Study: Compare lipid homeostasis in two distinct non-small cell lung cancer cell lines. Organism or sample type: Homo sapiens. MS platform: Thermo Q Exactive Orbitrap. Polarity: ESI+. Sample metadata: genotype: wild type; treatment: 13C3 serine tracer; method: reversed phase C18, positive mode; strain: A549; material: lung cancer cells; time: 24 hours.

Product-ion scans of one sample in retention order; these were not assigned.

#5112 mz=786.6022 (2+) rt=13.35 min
(86.0962, 8)
(184.0731, 100)
(266.2744, 6)
(480.2632, 2)
(645.5781, 4)

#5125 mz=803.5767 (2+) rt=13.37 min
(81.0698, 2)
(86.0963, 7)
(120.9659, 9)
(124.9995, 5)
(164.0079, 7)
(184.0731, 100)
(185.0769, 13)
(662.5505, 2)
(760.5275, 3)

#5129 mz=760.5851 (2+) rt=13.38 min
(60.0558, 4)
(73.0468, 2)
(86.0963, 6)
(91.0571, 5)
(124.9996, 3)
(167.0552, 5)
(184.0732, 100)
(225.0425, 2)
(239.0945, 3)
(299.0615, 7)
(300.0613, 3)
(301.0592, 4)
(359.0294, 4)
(361.0257, 3)
(619.5645, 4)

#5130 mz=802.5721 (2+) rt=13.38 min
(86.0963, 7)
(120.9660, 10)
(124.9997, 3)
(164.0081, 8)
(184.0732, 100)
(491.2531, 3)
(661.5478, 3)
(759.5262, 3)

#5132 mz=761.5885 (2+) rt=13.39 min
(60.0557, 5)
(73.0467, 3)
(86.0962, 11)
(91.0573, 6)
(124.9993, 3)
(167.0552, 5)
(184.0732, 100)
(185.0768, 12)
(225.0424, 3)
(239.0938, 3)
(299.0611, 4)
(300.0623, 6)
(301.0594, 5)
(359.0270, 2)
(360.0280, 3)
(361.0253, 4)
(620.5666, 3)

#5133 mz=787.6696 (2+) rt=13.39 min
(60.0809, 2)
(86.0962, 8)
(124.9998, 5)
(184.0732, 100)
(185.0763, 3)
(266.2751, 10)
(267.2788, 6)
(646.5834, 2)

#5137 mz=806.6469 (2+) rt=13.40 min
(57.0701, 3)
(71.0853, 6)
(73.0000, 3)
(78.3995, 3)
(81.0695, 3)
(89.2033, 3)
(90.7261, 3)
(91.9912, 5)
(95.0852, 5)
(126.3193, 3)
(135.1174, 3)
(179.9742, 3)
(184.0731, 14)
(329.5437, 4)
(357.0744, 3)
(369.4707, 4)
(398.2824, 3)
(613.6132, 4)
(806.6469, 100)

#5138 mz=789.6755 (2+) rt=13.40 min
(86.0962, 7)
(124.9996, 4)
(184.0731, 100)
(185.0765, 8)

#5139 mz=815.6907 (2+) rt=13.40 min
(60.0809, 2)
(86.0963, 7)
(120.9661, 4)
(124.9997, 3)
(184.0732, 100)
(185.0770, 8)
(211.0076, 9)
(605.5441, 2)

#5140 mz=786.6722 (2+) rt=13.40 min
(67.0540, 2)
(69.0697, 3)
(84.0719, 3)
(86.0963, 7)
(95.0849, 4)
(109.1009, 2)
(184.0731, 100)
(253.2710, 8)
(264.2673, 5)
(265.2708, 8)
(266.2747, 92)
(284.2849, 11)
(340.3557, 3)
(606.6044, 4)
(645.5787, 10)

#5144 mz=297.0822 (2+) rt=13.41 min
(73.0468, 3)
(91.0572, 3)
(225.0425, 3)
(266.9984, 4)
(281.0503, 11)
(283.0298, 19)
(299.0610, 100)

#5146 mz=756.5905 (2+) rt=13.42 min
(55.0545, 9)
(57.0337, 29)
(57.0701, 51)
(67.0542, 13)
(69.0699, 21)
(71.0855, 52)
(79.0541, 13)
(81.0697, 24)
(83.0854, 23)
(85.1011, 43)
(93.0698, 12)
(95.0854, 30)
(97.1011, 18)
(109.1009, 10)
(121.1009, 17)
(135.1163, 8)
(258.3179, 7)
(292.3002, 15)
(339.2885, 44)
(367.3198, 100)
(390.2745, 28)
(615.5740, 14)

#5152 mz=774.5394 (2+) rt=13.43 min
(86.0963, 6)
(124.9372, 2)
(124.9996, 4)
(167.9797, 5)
(184.0732, 100)
(185.0771, 5)
(774.5327, 4)

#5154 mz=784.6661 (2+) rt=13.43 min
(57.0700, 6)
(71.0857, 3)
(83.0855, 2)
(85.1011, 3)
(86.0962, 3)
(95.0851, 3)
(97.1006, 4)
(125.0961, 3)
(144.0196, 3)
(146.9815, 6)
(184.0735, 16)
(207.9948, 3)
(227.1275, 5)
(236.2367, 3)
(252.2685, 8)
(260.1580, 3)
(264.2679, 100)
(282.2778, 12)
(483.0200, 2)
(483.3678, 4)
(588.5974, 3)
(697.9724, 3)

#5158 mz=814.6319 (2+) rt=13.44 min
(86.0964, 9)
(124.9996, 4)
(184.0732, 100)
(185.0766, 6)

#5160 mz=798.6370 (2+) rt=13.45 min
(57.0701, 13)
(67.0542, 5)
(69.0697, 5)
(71.0855, 13)
(79.0540, 6)
(81.0698, 11)
(83.0853, 6)
(85.1010, 9)
(86.0964, 12)
(93.0697, 9)
(95.0853, 16)
(97.1007, 7)
(107.0853, 6)
(109.1010, 6)
(121.1010, 5)
(123.1168, 5)
(124.9995, 4)
(135.1166, 4)
(146.9815, 4)
(184.0732, 100)
(360.3269, 4)
(657.5800, 54)

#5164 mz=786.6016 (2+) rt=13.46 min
(69.0697, 2)
(81.0695, 3)
(83.0854, 4)
(84.0715, 2)
(86.0963, 7)
(95.0851, 3)
(97.1009, 2)
(124.9996, 4)
(127.1577, 2)
(184.0732, 100)
(253.2710, 6)
(264.2677, 4)
(265.2719, 6)
(266.2748, 70)
(272.3084, 2)
(284.2844, 6)
(364.9999, 2)
(588.5978, 2)
(645.5781, 8)

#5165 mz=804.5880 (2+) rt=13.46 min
(57.0700, 6)
(67.0543, 12)
(71.0857, 9)
(79.0543, 13)
(81.0697, 13)
(86.0961, 13)
(91.0541, 11)
(93.0696, 9)
(95.0854, 10)
(97.0652, 5)
(119.0857, 11)
(120.9658, 14)
(131.0856, 7)
(164.0077, 11)
(184.0730, 100)
(185.0767, 18)
(242.0037, 6)
(322.3461, 6)
(385.2735, 38)
(420.3226, 13)
(624.6204, 6)
(698.4894, 6)

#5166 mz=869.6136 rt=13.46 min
(86.0963, 45)
(146.9819, 44)
(211.0080, 11)
(299.2643, 8)
(626.5868, 37)
(628.5892, 100)
(750.5701, 23)
(752.5844, 57)
(761.4585, 9)
(811.6521, 13)

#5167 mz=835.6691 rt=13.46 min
(86.0962, 24)
(89.0491, 5)
(89.1236, 5)
(91.9982, 10)
(97.1081, 5)
(102.9308, 5)
(146.9816, 37)
(184.0729, 7)
(199.0899, 5)
(244.8447, 5)
(455.6754, 7)
(652.5995, 100)
(698.4897, 7)
(721.5546, 6)
(735.9807, 6)
(776.5884, 22)
(835.6726, 61)

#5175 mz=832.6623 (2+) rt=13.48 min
(66.1200, 4)
(82.1059, 4)
(86.0964, 6)
(88.6181, 4)
(106.0810, 5)
(116.3011, 4)
(162.1962, 5)
(162.9654, 5)
(168.9629, 5)
(171.0088, 4)
(184.0738, 42)
(185.0766, 5)
(257.1883, 5)
(469.4191, 5)
(610.9110, 5)
(627.5186, 6)
(733.2593, 7)
(774.5353, 7)
(832.6616, 100)

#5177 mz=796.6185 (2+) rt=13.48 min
(57.0337, 21)
(57.0701, 55)
(71.0729, 9)
(71.0855, 62)
(83.0852, 8)
(85.1011, 52)
(86.0963, 61)
(89.0538, 5)
(97.1013, 7)
(128.7251, 5)
(146.9816, 100)
(184.0730, 41)
(192.6126, 5)
(264.2688, 7)
(266.2748, 14)
(267.2776, 12)
(268.2817, 7)
(552.8437, 5)
(591.5692, 38)
(613.5503, 17)
(737.5440, 65)
(796.6233, 9)

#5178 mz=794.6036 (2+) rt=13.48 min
(57.0699, 7)
(67.0544, 4)
(69.0698, 5)
(71.0854, 7)
(81.0697, 7)
(83.0852, 5)
(85.1012, 5)
(86.0962, 10)
(95.0855, 11)
(97.1011, 5)
(109.1010, 5)
(121.1013, 4)
(146.9815, 23)
(184.0731, 10)
(253.2709, 9)
(264.2675, 5)
(265.2714, 9)
(266.2747, 100)
(284.2858, 7)
(307.3003, 4)
(606.5533, 17)
(735.5242, 9)

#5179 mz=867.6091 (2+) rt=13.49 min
(83.6386, 5)
(86.0962, 37)
(136.3067, 5)
(146.9815, 26)
(183.6336, 5)
(184.0732, 100)
(185.0767, 7)
(310.2847, 6)
(345.1602, 5)
(366.2857, 5)
(626.5822, 90)
(695.2404, 5)
(750.5746, 54)
(809.6459, 13)
(809.7933, 6)

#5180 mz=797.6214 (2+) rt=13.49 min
(57.0335, 19)
(57.0700, 44)
(60.2028, 6)
(67.6224, 7)
(71.0853, 40)
(77.3008, 8)
(85.1009, 31)
(86.0963, 49)
(88.9705, 8)
(96.8130, 7)
(99.1170, 9)
(120.3901, 6)
(146.9815, 100)
(172.0876, 8)
(174.0713, 8)
(184.0736, 36)
(257.5308, 8)
(258.5144, 7)
(592.5709, 32)
(614.5512, 17)
(738.5420, 52)

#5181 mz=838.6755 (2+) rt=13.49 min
(60.2161, 3)
(60.3716, 3)
(63.0572, 4)
(67.0178, 3)
(67.6808, 3)
(69.0698, 5)
(71.0728, 6)
(78.5786, 3)
(86.0962, 42)
(87.0995, 5)
(140.9083, 5)
(146.9817, 38)
(154.7254, 4)
(184.0734, 32)
(252.7531, 5)
(259.9853, 5)
(399.4617, 4)
(654.6038, 14)
(655.6104, 100)
(779.6043, 43)
(838.6677, 8)

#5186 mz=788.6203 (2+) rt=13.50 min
(86.0963, 8)
(124.9997, 3)
(184.0732, 100)
(185.0768, 10)

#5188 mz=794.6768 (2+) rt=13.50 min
(57.0700, 4)
(67.0542, 4)
(69.0699, 7)
(71.0855, 4)
(81.0699, 4)
(83.0855, 5)
(85.1010, 3)
(86.0963, 6)
(95.0854, 8)
(97.1011, 3)
(104.1068, 4)
(109.1010, 4)
(135.1167, 4)
(146.9814, 12)
(184.0732, 5)
(253.2718, 13)
(264.2686, 7)
(265.2729, 12)
(266.2748, 100)
(284.2853, 7)
(606.5550, 13)
(735.5227, 5)

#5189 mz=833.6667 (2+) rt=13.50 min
(79.2801, 5)
(101.3396, 5)
(110.6898, 5)
(111.7455, 4)
(120.5780, 4)
(141.7699, 4)
(143.7030, 4)
(171.6448, 5)
(184.0731, 40)
(233.2092, 5)
(327.2162, 5)
(396.1753, 5)
(730.5355, 6)
(833.6653, 100)

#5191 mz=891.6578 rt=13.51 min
(83.8985, 5)
(86.0962, 24)
(91.9978, 8)
(146.9816, 20)
(161.1804, 6)
(184.0732, 100)
(185.0768, 13)
(201.9086, 5)
(214.9284, 6)
(626.5815, 42)
(750.5728, 26)

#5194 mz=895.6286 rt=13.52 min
(84.9461, 7)
(86.0963, 55)
(109.8424, 8)
(117.0786, 7)
(146.9816, 57)
(384.4013, 8)
(514.5803, 8)
(627.5861, 10)
(652.6008, 45)
(654.6061, 100)
(776.5851, 19)
(778.5908, 49)
(835.6630, 11)
(837.6645, 18)

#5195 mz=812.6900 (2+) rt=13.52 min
(67.0541, 2)
(86.0962, 26)
(87.0995, 3)
(95.0853, 2)
(97.1009, 2)
(146.9815, 39)
(147.9854, 3)
(184.0732, 40)
(207.9982, 5)
(218.5968, 2)
(253.2713, 8)
(264.2674, 5)
(265.2715, 8)
(266.2747, 100)
(271.9254, 2)
(284.2856, 12)
(614.6087, 2)
(628.5931, 9)
(629.5939, 60)
(632.6242, 2)
(752.5846, 2)
(753.5870, 29)

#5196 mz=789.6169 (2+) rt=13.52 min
(86.0962, 7)
(124.9996, 4)
(184.0731, 100)
(185.0765, 5)

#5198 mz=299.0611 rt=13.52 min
(57.0700, 5)
(73.0468, 6)
(91.0571, 9)
(135.0024, 7)
(227.0413, 8)
(267.0188, 8)
(268.9959, 15)
(283.0487, 43)
(285.0273, 100)
(299.0614, 29)

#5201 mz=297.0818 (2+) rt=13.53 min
(73.0467, 3)
(91.0572, 3)
(225.0423, 3)
(266.9984, 4)
(281.0503, 10)
(283.0298, 20)
(299.0610, 100)

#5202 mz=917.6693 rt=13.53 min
(68.0557, 4)
(82.0646, 4)
(86.0965, 26)
(91.9914, 7)
(146.9816, 35)
(159.0143, 5)
(184.0731, 49)
(536.1703, 5)
(652.5995, 100)
(776.5901, 79)
(800.2484, 6)
(835.6674, 25)

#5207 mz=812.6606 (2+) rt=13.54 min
(71.0727, 4)
(81.0701, 4)
(86.0963, 34)
(95.0853, 6)
(97.1012, 4)
(120.9655, 4)
(146.9815, 47)
(184.0729, 41)
(207.9983, 11)
(253.2716, 10)
(264.2678, 5)
(265.2707, 7)
(266.2747, 100)
(284.2857, 11)
(589.5997, 4)
(607.5591, 5)
(628.5895, 10)
(629.5986, 54)
(632.6192, 4)
(752.5900, 5)
(753.5850, 27)
(779.7473, 3)

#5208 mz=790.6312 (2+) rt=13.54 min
(86.0963, 8)
(124.9996, 3)
(184.0732, 100)
(185.0769, 11)

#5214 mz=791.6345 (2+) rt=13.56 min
(60.0808, 2)
(86.0963, 7)
(124.9996, 3)
(184.0731, 100)
(185.0767, 17)
(186.0775, 4)
(606.5515, 2)

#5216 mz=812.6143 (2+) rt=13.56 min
(57.0701, 7)
(71.0855, 6)
(81.0697, 6)
(85.1007, 6)
(86.0962, 51)
(95.0856, 6)
(97.1009, 5)
(120.9656, 8)
(123.1167, 5)
(146.9816, 89)
(184.0731, 72)
(207.9977, 17)
(253.2713, 11)
(264.2677, 5)
(265.2711, 10)
(266.2746, 100)
(284.2863, 10)
(607.5591, 15)
(628.5856, 13)
(629.6001, 58)
(751.0913, 5)
(753.5880, 28)

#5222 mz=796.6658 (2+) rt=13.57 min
(57.0336, 6)
(57.0701, 18)
(67.0542, 4)
(69.0698, 4)
(71.0855, 19)
(81.0696, 5)
(85.1010, 10)
(86.0962, 16)
(109.1010, 4)
(120.9653, 4)
(146.9815, 28)
(184.0734, 12)
(250.2517, 17)
(252.2681, 17)
(264.2679, 100)
(266.2755, 6)
(282.2780, 9)
(591.5673, 10)
(613.5519, 9)
(616.6006, 13)
(618.6151, 5)
(737.5469, 21)

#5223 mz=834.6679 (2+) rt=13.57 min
(65.8339, 8)
(86.0961, 12)
(160.4695, 9)
(184.0730, 33)
(203.9533, 9)
(538.3413, 9)
(834.6723, 100)

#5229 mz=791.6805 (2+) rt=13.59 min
(86.0962, 7)
(124.9998, 3)
(184.0731, 100)
(185.0765, 16)

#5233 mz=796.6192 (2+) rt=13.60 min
(56.0496, 5)
(57.0337, 8)
(57.0700, 24)
(71.0854, 18)
(81.0699, 9)
(85.1011, 14)
(86.0962, 23)
(95.0856, 7)
(97.1010, 6)
(120.9659, 14)
(146.9815, 34)
(164.0080, 14)
(184.0732, 15)
(250.2519, 28)
(252.2678, 20)
(264.2680, 100)
(591.5682, 11)
(613.5491, 6)
(616.5984, 12)
(633.5766, 6)
(655.5591, 8)
(737.5440, 18)

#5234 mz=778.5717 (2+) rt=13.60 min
(56.2891, 17)
(60.5847, 16)
(71.0852, 23)
(81.0696, 36)
(89.7178, 19)
(91.9978, 43)
(94.9943, 18)
(97.1013, 27)
(120.9659, 100)
(164.0081, 71)
(176.3502, 21)
(184.0733, 21)
(198.4455, 23)
(273.1149, 19)
(735.5267, 37)

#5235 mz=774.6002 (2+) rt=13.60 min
(71.0854, 2)
(86.0962, 7)
(95.0852, 3)
(124.9995, 4)
(184.0730, 100)
(633.5816, 10)

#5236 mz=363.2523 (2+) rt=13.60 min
(57.0700, 88)
(104.9921, 2)
(121.2543, 2)
(149.0231, 100)
(167.0334, 4)

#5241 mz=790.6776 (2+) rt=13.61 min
(86.0962, 7)
(124.9995, 3)
(184.0731, 100)
(185.0763, 3)

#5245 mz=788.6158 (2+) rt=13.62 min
(60.0808, 2)
(86.0962, 7)
(124.9996, 3)
(184.0731, 100)
(185.0767, 7)

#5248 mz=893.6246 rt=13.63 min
(70.9165, 6)
(86.0962, 39)
(130.0468, 7)
(146.9814, 32)
(652.5993, 100)
(682.7664, 9)
(776.5881, 73)
(835.6606, 16)

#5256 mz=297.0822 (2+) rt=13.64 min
(73.0467, 2)
(91.0573, 3)
(225.0428, 2)
(266.9983, 3)
(281.0502, 10)
(283.0299, 19)
(299.0611, 100)

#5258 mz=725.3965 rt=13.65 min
(57.0700, 71)
(71.0853, 43)
(81.0702, 72)
(83.0851, 37)
(85.1013, 57)
(95.0856, 100)
(97.1009, 67)
(106.8744, 37)
(109.1010, 73)
(118.1533, 40)
(380.3819, 45)
(472.5292, 41)
(485.5770, 40)
(565.2473, 45)
(698.2289, 53)
(698.5363, 44)

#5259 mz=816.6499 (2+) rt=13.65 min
(86.0962, 8)
(124.9997, 4)
(184.0732, 100)
(185.0768, 11)

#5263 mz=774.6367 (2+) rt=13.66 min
(55.0544, 5)
(57.0701, 14)
(67.0543, 8)
(69.0698, 11)
(71.0855, 15)
(81.0697, 16)
(83.0854, 13)
(85.1010, 10)
(86.0963, 9)
(95.0854, 20)
(97.1011, 13)
(107.0850, 3)
(109.1010, 11)
(111.1167, 5)
(121.1009, 5)
(123.1165, 6)
(135.1167, 5)
(184.0732, 100)
(265.2524, 3)
(308.2938, 2)
(336.3262, 3)
(633.5800, 79)

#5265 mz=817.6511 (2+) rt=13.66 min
(86.0963, 8)
(124.9997, 3)
(184.0732, 100)
(185.0768, 18)
(186.0777, 6)

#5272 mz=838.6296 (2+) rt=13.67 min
(71.0856, 5)
(81.0696, 5)
(83.0852, 7)
(85.1007, 3)
(86.0962, 56)
(88.7958, 3)
(95.0851, 9)
(97.1010, 5)
(109.1009, 4)
(146.9815, 100)
(184.0736, 16)
(221.7841, 4)
(266.2747, 4)
(324.4167, 3)
(400.6154, 3)
(594.1923, 4)
(615.6193, 7)
(633.5792, 8)
(654.6041, 20)
(655.6141, 86)
(723.8152, 4)
(779.6007, 36)

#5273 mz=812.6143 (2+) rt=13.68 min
(57.0699, 13)
(61.7946, 6)
(61.9175, 6)
(71.0855, 10)
(86.0962, 38)
(95.0855, 9)
(103.0139, 6)
(104.9921, 17)
(109.1013, 8)
(120.9656, 12)
(146.9816, 96)
(149.6835, 7)
(172.7932, 7)
(184.0733, 100)
(207.9980, 32)
(228.7197, 6)
(264.2603, 21)
(266.2745, 12)
(269.0544, 7)
(356.0248, 8)
(629.5367, 20)
(659.5881, 7)

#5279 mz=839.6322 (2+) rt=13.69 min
(67.0542, 4)
(71.0856, 5)
(82.7900, 4)
(86.0963, 33)
(91.9097, 4)
(92.5957, 5)
(95.0855, 6)
(97.1012, 5)
(98.9453, 4)
(102.1361, 5)
(103.2306, 5)
(139.3240, 5)
(146.9817, 80)
(184.0732, 100)
(315.3183, 5)
(501.4744, 5)
(605.3732, 5)
(634.5831, 9)
(655.6077, 6)
(656.6047, 27)
(695.9020, 6)
(780.5947, 14)

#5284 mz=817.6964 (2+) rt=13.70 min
(60.0808, 2)
(86.0963, 9)
(124.9995, 4)
(184.0731, 100)
(185.0766, 17)
(186.0777, 2)

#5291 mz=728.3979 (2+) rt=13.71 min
(57.0700, 100)
(60.0559, 40)
(71.0854, 66)
(81.0697, 59)
(87.8355, 39)
(89.0590, 40)
(95.0853, 70)
(97.1010, 59)
(107.5012, 38)
(109.1010, 51)
(135.1170, 47)
(152.3850, 40)
(157.4606, 39)
(159.4023, 40)
(166.8366, 41)
(170.3413, 43)
(171.0134, 43)
(249.0728, 41)
(278.8803, 38)
(332.4530, 45)
(491.4555, 52)
(502.9274, 54)

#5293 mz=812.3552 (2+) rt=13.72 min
(57.0700, 4)
(57.1639, 3)
(67.3443, 3)
(71.0856, 5)
(81.0700, 4)
(86.0964, 11)
(86.8782, 4)
(89.0126, 3)
(91.3646, 3)
(95.0854, 7)
(104.9921, 100)
(120.9660, 5)
(143.8407, 5)
(146.9813, 23)
(158.3408, 4)
(184.0732, 41)
(207.9975, 18)
(264.2586, 6)
(607.5542, 5)
(628.5876, 8)
(691.2550, 5)

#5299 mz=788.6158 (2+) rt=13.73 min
(80.9478, 8)
(86.0962, 10)
(125.0000, 4)
(184.0732, 100)
(185.0772, 5)
(608.6259, 4)

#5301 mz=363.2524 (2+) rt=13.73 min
(57.0700, 95)
(99.1167, 3)
(149.0231, 100)
